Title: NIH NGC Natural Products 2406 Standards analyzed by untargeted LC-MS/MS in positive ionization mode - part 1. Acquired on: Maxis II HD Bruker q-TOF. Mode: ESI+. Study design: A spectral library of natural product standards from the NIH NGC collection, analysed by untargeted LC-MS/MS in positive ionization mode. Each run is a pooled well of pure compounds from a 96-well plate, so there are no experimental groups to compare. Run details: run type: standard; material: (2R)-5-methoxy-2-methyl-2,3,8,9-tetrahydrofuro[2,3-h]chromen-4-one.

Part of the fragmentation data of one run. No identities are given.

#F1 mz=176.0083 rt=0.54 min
76.9972 6; 86.0038 16; 86.9941 8; 88.0004 5; 95.0082 100; 96.0004 9; 104.0141 57; 107.0022 8; 116.0047 22; 125.0085 13

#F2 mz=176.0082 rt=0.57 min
76.9985 6; 86.0024 22; 86.9912 7; 95.0088 100; 95.9980 14; 103.9949 7; 104.0135 45; 116.0041 40; 125.0102 14; 146.0095 7

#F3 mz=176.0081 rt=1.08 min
77.9921 8; 86.0055 9; 95.0100 100; 95.9997 11; 98.0178 5; 104.0137 52; 107.0024 12; 109.9881 6; 116.0065 36; 146.0065 9

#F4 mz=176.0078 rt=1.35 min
86.0027 25; 95.0094 100; 95.9988 8; 104.0144 36; 107.0003 6; 109.9865 5; 116.0046 20; 116.1100 6; 125.0116 18; 137.0021 12

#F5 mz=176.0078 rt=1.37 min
86.0023 39; 86.9964 8; 87.9961 8; 95.0090 100; 96.0003 22; 97.0068 8; 104.0143 39; 116.0048 38; 125.0097 11; 146.0093 23

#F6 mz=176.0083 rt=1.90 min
86.0045 35; 95.0084 100; 96.0009 13; 104.0139 46; 106.9955 10; 107.9890 7; 116.0045 43; 125.0119 40; 146.0074 11; 147.0036 6

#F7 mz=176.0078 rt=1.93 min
77.0018 9; 86.0023 21; 86.9918 9; 95.0085 100; 95.9967 14; 98.0982 5; 104.0125 60; 107.0047 5; 116.0052 35; 125.0097 18

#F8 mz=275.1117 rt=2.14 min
93.0307 26; 107.0003 27; 121.0344 40; 167.0458 100; 171.0005 26; 175.0392 40; 188.0357 28; 196.0384 67; 198.0329 28; 206.0534 31

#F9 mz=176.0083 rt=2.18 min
86.0039 20; 87.9957 7; 95.0091 100; 95.9971 9; 103.9930 6; 104.0135 50; 105.0147 3; 116.0052 21; 125.0106 18; 146.0062 8

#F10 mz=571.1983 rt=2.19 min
174.0576 4; 229.0210 5; 257.0167 10; 259.0344 5; 297.0371 5; 297.0952 100; 298.0985 16; 299.1029 10; 305.0606 6; 367.0150 4

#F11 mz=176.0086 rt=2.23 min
86.0052 19; 86.9922 10; 87.9993 9; 95.0090 100; 97.0078 14; 104.0146 55; 116.0069 32; 118.9922 7; 125.0114 31; 137.0048 7

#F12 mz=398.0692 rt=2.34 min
141.0918 100; 151.0408 47; 155.0669 39; 197.0782 46; 234.0360 40; 248.7488 47; 257.0486 34; 314.0455 34; 358.9998 36; 361.0925 48
